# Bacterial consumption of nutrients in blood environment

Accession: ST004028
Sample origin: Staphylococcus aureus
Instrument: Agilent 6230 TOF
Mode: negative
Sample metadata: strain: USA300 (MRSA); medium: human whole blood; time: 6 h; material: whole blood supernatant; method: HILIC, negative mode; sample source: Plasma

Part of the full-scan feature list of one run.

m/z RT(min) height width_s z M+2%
190.931 22.00 6.1e3 35 - -
318.928 22.00 6.0e3 8 - -
289.943 22.01 9.0e3 6 - -
582.852 22.01 6.7e3 11 - -
284.947 22.01 6.6e3 17 - -
434.867 22.01 6.0e3 17 - -
524.830 22.03 7.7e3 58 - -
209.969 22.05 1.7e4 10 - -
354.924 22.05 8.6e3 44 - -
466.874 22.05 7.5e3 36 - -
318.931 22.05 7.0e3 39 - -
500.852 22.05 6.5e3 22 - -
111.862 22.06 1.3e4 19 - -
290.936 22.06 1.1e4 79 - -
566.857 22.06 8.4e3 13 - -
335.930 22.06 6.4e3 10 - -
508.849 22.08 5.9e3 27 - -
90.128 22.10 1.5e4 8 - -
436.877 22.10 7.1e3 39 - -
116.955 22.10 6.8e3 11 - -
209.933 22.11 1.8e4 10 - -
155.006 22.15 3.2e4 116 - -
175.965 22.18 8.7e3 23 - -
209.955 22.21 1.8e4 8 - -
289.940 22.21 9.6e3 25 - -
211.955 22.21 9.1e3 25 - -
281.005 22.21 9.0e3 8 - -
236.947 22.21 7.6e3 14 - -
474.875 22.21 7.0e3 51 - -
498.841 22.21 6.3e3 33 - -
422.853 22.21 6.3e3 11 - -
482.862 22.21 6.1e3 19 - -
258.922 22.23 8.2e3 45 - -
294.894 22.23 7.9e3 12 - -
362.884 22.25 1.4e4 5 - -
205.960 22.25 7.6e3 63 - -
424.894 22.25 6.5e3 8 - -
338.900 22.25 6.0e3 23 - -
448.865 22.26 6.5e3 17 - -
530.829 22.26 6.4e3 136 - -
